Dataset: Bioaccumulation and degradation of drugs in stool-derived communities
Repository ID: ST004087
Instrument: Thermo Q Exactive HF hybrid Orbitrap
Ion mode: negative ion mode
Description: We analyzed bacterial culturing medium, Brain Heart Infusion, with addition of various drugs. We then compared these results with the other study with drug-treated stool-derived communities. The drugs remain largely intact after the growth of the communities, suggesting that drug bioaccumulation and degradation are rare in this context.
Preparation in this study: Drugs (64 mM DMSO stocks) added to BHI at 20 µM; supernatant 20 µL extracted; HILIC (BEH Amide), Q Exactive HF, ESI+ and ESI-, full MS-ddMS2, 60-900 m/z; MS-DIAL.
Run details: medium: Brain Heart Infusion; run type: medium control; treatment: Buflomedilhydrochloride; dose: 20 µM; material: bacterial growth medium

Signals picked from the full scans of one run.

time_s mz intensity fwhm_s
48 394.198 2.2e5 4
48 246.078 2.0e5 7
48 315.156 1.8e5 8
48 299.016 1.8e5 2
48 240.088 1.7e5 5
48 134.864 1.5e5 12
48 188.002 1.4e5 2
49 115.039 8.6e5 5
49 389.154 8.0e5 4
49 219.059 7.6e5 4
49 251.070 7.3e5 6
49 329.013 7.1e5 5
49 113.023 5.9e5 6
49 362.141 5.1e5 3
49 324.010 4.9e5 4
49 248.060 4.3e5 4
49 467.097 3.6e5 3
49 197.056 3.5e5 2
49 257.078 3.4e5 5
49 308.955 3.0e5 4
49 441.168 2.8e5 4
49 266.115 2.8e5 4
49 420.182 2.7e5 4
49 303.083 2.7e5 6
49 132.867 2.7e5 7
49 157.050 2.7e5 3
49 227.089 2.5e5 5
49 509.209 2.5e5 4
49 427.225 2.4e5 4
49 491.251 2.4e5 3
49 372.182 2.4e5 3
49 169.017 2.3e5 2
49 228.087 2.1e5 8
49 182.387 2.0e5 3
49 281.115 1.8e5 5
49 241.041 1.7e5 5
49 605.181 1.7e5 2
49 439.256 1.6e5 6
49 354.082 1.5e5 4
49 345.135 1.5e5 5
49 179.038 1.5e5 5
49 376.063 1.3e5 5
49 301.141 1.1e6 5
49 309.101 9.4e5 4
49 374.144 8.2e5 5
49 295.109 6.5e5 3
49 112.016 5.2e5 3
49 256.950 2.6e5 4
49 413.209 2.3e5 3
49 229.083 2.3e5 5
49 233.012 2.1e5 5
49 343.207 1.9e5 6
49 94.029 1.4e5 7
50 331.156 6.6e5 3
50 189.040 3.9e5 5
50 282.019 1.9e5 2
50 80.964 1.7e5 6
50 335.126 1.5e5 8
50 260.078 1.5e5 12
50 184.133 1.5e5 3
50 150.055 1.4e5 5
50 363.029 1.3e5 5
50 335.034 1.3e5 14
50 228.070 1.3e5 8
50 216.087 1.2e6 8
50 480.172 9.4e5 4
50 151.006 7.7e5 5
50 243.135 6.7e5 6
50 425.209 5.6e5 5
50 194.045 5.4e5 4
50 257.067 4.3e5 7
50 328.156 3.7e5 3
50 246.991 3.2e5 3
50 424.225 3.0e5 3
50 102.019 2.7e5 5
50 149.024 2.6e5 4
50 179.034 2.1e5 6
50 133.013 2.1e5 7
50 316.119 1.7e5 4
50 154.087 1.6e5 5
50 351.009 1.4e5 2
50 188.933 1.4e5 5
50 381.116 1.3e5 4
50 229.119 1.2e6 9
50 342.203 9.9e5 6
50 410.209 3.3e5 4
50 218.997 1.6e5 4
50 72.774 1.6e5 2
50 263.035 1.4e5 5
51 192.050 4.7e5 5
51 200.056 3.9e5 3
51 173.062 3.2e5 5
51 357.167 3.0e5 10
51 456.195 2.0e5 3
51 191.057 1.1e6 5
51 231.077 8.6e5 6
51 425.173 7.6e5 3
51 194.996 6.6e5 7
51 254.067 5.0e5 4
51 389.052 4.9e5 7
51 186.077 4.0e5 5
51 303.099 3.2e5 6
51 215.067 2.7e5 4
51 304.047 2.7e5 4
51 217.065 2.6e5 5
51 303.131 2.0e5 2
51 148.043 1.9e5 12
51 467.081 1.9e5 3
51 133.050 1.7e5 14
51 361.096 1.5e5 5
51 290.107 1.5e5 6
51 391.024 1.3e5 2
52 332.059 9.4e5 5
52 135.010 3.2e5 7
52 199.072 2.3e5 7
52 171.029 2.0e5 9
52 432.145 1.9e5 3
52 237.088 1.9e5 3
52 315.922 1.8e5 6
52 188.073 1.6e5 2
52 264.094 1.5e5 5
52 359.078 1.5e5 4
52 286.177 1.3e5 5
52 234.061 1.3e5 3
52 297.109 1.3e5 6
52 325.119 1.1e6 6
52 262.097 4.6e5 5
52 334.056 2.9e5 5
52 173.926 1.5e5 5
52 432.181 1.3e5 5
52 319.113 1.3e5 5
53 134.046 8.2e5 5
53 272.125 7.8e5 6
53 114.019 5.5e5 6
53 296.082 3.8e5 5
53 129.019 3.4e5 7
53 243.081 3.0e5 3
53 75.008 3.0e5 7
53 304.079 2.7e5 6
53 601.158 2.6e5 3
53 308.081 1.9e5 7
53 89.004 2.1e5 5
53 567.247 1.9e5 3
53 239.997 1.8e5 5
53 242.093 1.7e5 5
53 105.016 1.6e5 3
53 468.247 9.7e5 5
53 538.209 5.9e5 3
53 182.045 5.5e5 8
53 355.076 4.3e5 4
53 143.045 2.2e5 4
54 272.104 1.1e6 5
54 169.061 9.0e5 5
54 318.110 8.6e5 6
54 483.211 6.7e5 4
54 241.055 3.7e5 3
54 253.083 3.5e5 6
54 113.007 2.9e5 6
54 331.015 1.3e5 2
54 514.231 5.1e5 4
54 276.112 4.6e5 11
54 279.057 3.5e5 6
54 204.087 1.8e5 3
54 323.014 1.3e5 6
55 277.060 1.2e6 6
55 341.044 7.6e5 4
55 325.081 1.5e5 3
55 517.231 2.7e5 3
55 181.061 1.9e5 5
55 461.205 1.5e5 3
55 145.031 1.5e5 4
55 126.055 1.3e5 5
56 275.104 1.4e6 4
56 309.109 1.3e6 6
56 186.040 1.1e6 5
56 505.229 9.2e5 5
56 482.262 9.1e5 5
56 143.034 8.9e5 5
56 286.141 8.7e5 6
56 219.077 8.5e5 5
56 263.104 7.8e5 5
56 283.130 7.7e5 11
56 60.280 6.0e5 5
56 60.279 5.8e5 5
56 159.029 5.3e5 8
56 140.035 5.1e5 4
56 242.117 4.4e5 5
56 142.050 4.2e5 6
56 182.028 3.8e5 8
56 248.077 3.7e5 5
56 269.114 3.4e5 4
56 301.083 3.3e5 4
56 288.109 2.9e5 8
56 226.018 2.8e5 9
56 276.055 2.8e5 7
56 306.110 2.8e5 4
56 152.035 2.7e5 5
56 238.049 2.7e5 3
56 169.098 2.7e5 4
56 271.040 2.7e5 3
56 477.246 2.6e5 4
56 99.044 2.4e5 5
56 502.231 2.3e5 3
56 274.130 2.2e5 10
56 173.962 2.2e5 2
56 168.066 2.0e5 8
56 537.166 2.0e5 3
56 119.035 1.9e5 8
56 279.093 1.8e5 5
56 226.109 1.8e5 4
56 181.995 1.8e5 4
56 138.986 1.8e5 4
56 111.008 1.7e5 2
56 278.109 1.6e5 8
56 141.018 1.6e5 6
56 392.177 1.5e5 4
56 219.068 1.5e5 2
56 251.015 1.4e5 4
56 478.220 1.4e5 4
56 229.937 1.3e5 5
56 283.021 1.3e5 6
56 158.045 1.2e6 5
56 115.920 9.6e5 42
56 271.095 9.3e5 3
56 331.115 7.8e5 2
56 197.129 6.5e5 4
56 80.964 6.0e5 3
56 181.098 4.1e5 4
56 198.023 3.9e5 5
56 127.000 3.8e5 4
56 273.093 3.5e5 4
56 223.020 3.4e5 12
56 114.055 3.3e5 10
56 386.157 3.1e5 6
56 171.946 3.0e5 4
56 264.037 2.8e5 3
56 122.975 2.6e5 5
56 298.177 2.6e5 7
56 444.199 2.6e5 2
56 213.124 2.5e5 4
56 206.013 2.3e5 3
56 223.109 2.0e5 6
56 169.014 1.9e5 3
56 208.010 1.8e5 3
56 235.072 1.8e5 4
56 247.108 1.8e5 3
56 274.094 1.7e5 6
56 212.056 1.7e5 5
56 213.088 1.3e5 3
56 287.125 7.6e5 5
56 247.099 7.0e5 3
56 277.096 6.5e5 5
56 79.956 4.4e5 4
56 299.079 3.8e5 8
56 127.039 2.7e5 10
56 184.097 2.4e5 7
56 285.029 1.9e5 3
56 192.023 1.6e5 9
56 303.028 1.5e5 3
56 242.175 1.4e5 3
56 269.006 1.3e5 3
57 100.933 1.1e6 10
57 94.994 8.5e5 5
57 144.991 6.9e5 11
57 157.011 5.9e5 3
57 282.128 5.8e5 6
57 182.118 3.8e5 10
57 159.007 3.2e5 5
57 229.952 3.2e5 2
57 231.967 3.2e5 2
57 72.992 2.7e5 7
57 362.136 2.6e5 2
57 350.136 2.5e5 2
57 88.039 2.3e5 4
57 340.188 2.1e5 5
57 230.067 1.8e5 4
57 365.024 1.7e5 4
57 315.028 1.6e5 5
57 168.030 1.6e5 2
57 242.067 1.3e5 8
57 115.020 1.4e6 4
57 181.050 1.3e6 4
57 331.151 1.2e6 3
57 202.072 1.0e6 6
57 460.230 8.1e5 2
57 245.984 7.0e5 3
57 363.141 6.9e5 2
57 316.151 5.1e5 2
57 256.077 4.3e5 3
57 385.071 4.1e5 3
57 99.925 3.9e5 7
57 269.034 3.5e5 12
57 92.995 3.1e5 9
57 201.088 2.9e5 2
57 355.207 2.8e5 11
57 130.992 2.6e5 18
57 267.010 1.7e5 3
57 217.012 1.7e5 3
57 204.992 1.5e5 4
58 366.177 1.3e6 2
58 281.099 1.3e6 4
58 232.975 1.3e6 3
58 254.080 1.2e6 4
58 353.135 1.2e6 3
58 160.061 6.8e5 4
58 308.135 6.7e5 3
58 152.986 4.5e5 5
58 323.007 4.3e5 2
58 278.981 4.2e5 3
58 241.010 4.1e5 13
58 318.137 3.9e5 3
58 135.026 3.8e5 8
58 415.220 3.3e5 5
58 170.082 2.9e5 5
58 243.135 2.9e5 5
58 180.066 2.4e5 3
58 246.098 2.2e5 5
58 299.016 2.0e5 5
58 289.012 1.8e5 6
58 241.974 1.8e5 4
58 408.168 1.8e5 2
58 177.041 1.8e5 3
58 171.066 1.7e5 4
58 128.071 1.5e5 3
58 316.121 1.2e6 3
58 186.045 1.1e6 5
58 332.096 8.5e5 3
58 89.260 7.4e5 3
58 88.788 7.1e5 3
58 290.034 6.9e5 6
58 156.030 6.4e5 3
58 161.026 3.2e5 4
58 547.299 2.2e5 2
58 103.003 2.1e5 5
58 179.056 1.2e6 3
58 87.008 9.7e5 6
58 146.081 3.5e5 2
59 315.125 3.6e5 5
59 114.024 2.7e5 4
59 263.125 5.1e5 5
59 229.033 4.7e5 4
59 71.013 4.2e5 5
59 358.112 3.5e5 3
59 258.008 3.0e5 7
60 260.970 9.4e5 4
60 98.024 8.6e5 3
60 147.099 2.7e5 6
60 245.084 4.9e5 8
60 274.120 3.5e5 9
60 260.023 3.4e5 5
60 100.003 2.7e5 5
60 333.018 1.7e5 13
60 409.246 1.1e6 16
60 220.065 6.5e5 10
60 392.204 6.2e5 5
60 165.022 6.1e5 11
60 257.947 5.9e5 9
60 265.093 3.2e5 3
60 345.038 2.6e5 4
60 381.129 2.6e5 4
60 214.071 2.3e5 7
60 96.959 2.3e5 28
61 176.997 4.4e5 31
61 295.111 2.9e5 4
61 321.167 2.2e5 5
61 446.215 2.0e5 4
61 231.012 7.3e5 9
61 235.046 5.1e5 4
61 273.002 4.8e5 5
61 236.088 3.5e5 4
61 194.988 3.4e5 2
61 206.915 3.1e5 6
61 185.006 2.8e5 8
61 113.007 2.8e5 10
61 263.044 2.7e5 5
62 216.944 1.4e6 6
62 354.204 1.2e6 15
62 116.663 9.7e5 6
62 209.070 6.2e5 5
62 313.102 5.7e5 4
62 345.094 4.1e5 4
62 271.963 3.8e5 5
62 502.289 3.0e5 3
62 350.139 2.9e5 3
62 232.028 2.8e5 8
62 211.067 2.3e5 5
62 248.902 1.8e5 4
62 347.194 7.0e5 4
62 472.230 5.5e5 5
62 410.249 3.3e5 10
63 390.180 5.9e5 12
63 341.088 4.0e5 8
63 227.067 3.5e5 5
63 287.957 2.4e5 4
63 292.123 3.2e5 4
63 133.013 2.7e5 11
63 449.204 2.0e5 3
63 146.027 1.8e5 5
64 425.241 1.2e6 10
64 128.931 7.2e5 6
